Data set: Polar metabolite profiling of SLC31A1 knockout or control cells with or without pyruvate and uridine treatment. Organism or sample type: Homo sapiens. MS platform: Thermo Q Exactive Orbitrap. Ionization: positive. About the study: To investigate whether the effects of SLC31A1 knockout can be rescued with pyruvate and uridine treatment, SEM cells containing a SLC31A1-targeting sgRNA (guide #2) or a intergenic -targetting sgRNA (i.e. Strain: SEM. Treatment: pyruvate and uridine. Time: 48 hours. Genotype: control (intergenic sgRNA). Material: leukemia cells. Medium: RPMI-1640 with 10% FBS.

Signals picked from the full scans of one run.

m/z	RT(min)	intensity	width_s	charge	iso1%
160.097	4.03	2.7e4	16	-	-
459.973	4.03	2.6e4	10	-	-
125.071	4.06	3.8e5	49	-	-
89.996	4.06	3.8e5	24	-	-
414.027	4.06	1.0e5	25	-	-
790.552	4.06	4.4e4	29	-	-
403.303	4.06	4.0e4	47	-	-
319.019	4.06	3.3e4	19	-	-
90.547	4.06	2.8e4	9	-	-
809.582	4.06	2.7e4	7	-	-
154.044	4.06	2.7e4	25	-	-
283.174	4.06	2.6e4	16	-	-
400.253	4.06	2.6e4	12	-	-
445.107	4.08	1.0e5	111	1	27
230.248	4.08	4.1e4	19	-	-
394.288	4.10	3.6e4	19	-	-
338.341	4.10	3.0e4	62	-	-
157.133	4.13	4.7e4	53	-	-
210.133	4.13	4.4e4	25	-	-
90.218	4.13	4.2e4	31	-	-
137.059	4.13	3.9e4	18	-	-
207.124	4.13	3.9e4	64	-	-
295.091	4.13	3.1e4	18	-	-
796.614	4.13	2.9e4	24	-	-
167.034	4.13	2.9e4	28	-	-
245.194	4.13	2.8e4	15	-	-
413.993	4.15	3.0e5	19	-	-
291.059	4.15	9.1e4	21	-	-
210.043	4.15	8.2e4	40	-	-
256.970	4.15	4.1e4	33	-	-
252.098	4.15	3.9e4	27	-	-
193.143	4.15	3.1e4	41	-	-
139.039	4.15	3.0e4	16	-	-
156.085	4.15	2.6e4	19	-	-
286.091	4.18	1.7e5	25	-	-
492.984	4.18	3.3e4	74	-	-
442.036	4.20	6.2e4	47	-	-
347.107	4.20	5.8e4	19	-	-
203.055	4.23	1.9e5	44	-	-
306.081	4.23	3.9e4	31	-	-
196.126	4.23	3.7e4	15	-	-
140.126	4.23	3.5e4	15	-	-
217.082	4.23	3.4e4	30	-	-
759.564	4.23	3.4e4	19	-	-
126.074	4.23	3.1e4	34	-	-
294.115	4.23	2.8e4	25	-	-
245.065	4.23	2.8e4	30	-	-
315.174	4.23	2.7e4	21	-	-
272.076	4.23	2.7e4	22	-	-
270.061	4.23	2.6e4	12	-	-
218.138	4.25	7.3e4	33	-	-
246.097	4.25	5.1e4	60	-	-
332.148	4.25	4.6e4	27	-	-
329.097	4.25	3.3e4	30	-	-
403.003	4.28	3.7e4	41	-	-
128.034	4.30	6.5e4	28	-	-
256.964	4.30	3.7e4	22	-	-
193.061	4.30	2.9e4	10	-	-
184.108	4.33	8.4e4	28	-	-
286.139	4.33	6.2e4	87	-	-
270.103	4.33	3.7e4	72	-	-
160.097	4.33	2.8e4	22	-	-
113.023	4.33	2.7e4	18	-	-
576.002	4.35	5.6e4	38	-	-
413.784	4.35	5.0e4	44	-	-
264.078	4.35	4.9e4	15	-	-
298.102	4.35	4.0e4	53	-	-
256.081	4.35	3.3e4	40	-	-
168.089	4.35	3.3e4	21	-	-
180.065	4.35	3.2e4	28	-	-
413.943	4.35	3.1e4	9	-	-
182.092	4.35	3.0e4	22	-	-
241.155	4.38	1.2e5	34	-	-
90.547	4.38	2.8e4	9	-	-
115.086	4.40	3.7e4	13	-	-
149.064	4.42	1.3e5	78	-	-
158.117	4.42	1.1e5	28	-	-
810.034	4.42	5.1e4	21	-	-
198.185	4.42	3.3e4	34	-	-
681.476	4.42	3.0e4	15	-	-
89.995	4.45	1.5e5	22	-	-
113.034	4.45	3.9e4	12	-	-
146.117	4.45	3.2e4	30	-	-
90.547	4.45	3.0e4	12	-	-
245.194	4.45	2.8e4	18	-	-
245.076	4.45	2.8e4	33	-	-
212.103	4.47	2.1e5	19	-	-
413.777	4.47	6.5e4	32	-	-
147.055	4.47	4.4e4	68	-	-
294.226	4.50	3.0e4	46	-	-
308.097	4.50	3.0e4	15	-	-
116.070	4.50	2.7e4	15	-	-
167.093	4.50	2.6e4	37	-	-
546.030	4.52	3.2e4	37	-	-
148.063	4.52	3.2e4	15	-	-
239.102	4.52	2.8e4	7	-	-
187.180	4.55	1.6e5	19	1	13
229.154	4.55	3.3e4	35	-	-
90.547	4.55	3.0e4	12	-	-
254.108	4.55	2.9e4	27	-	-
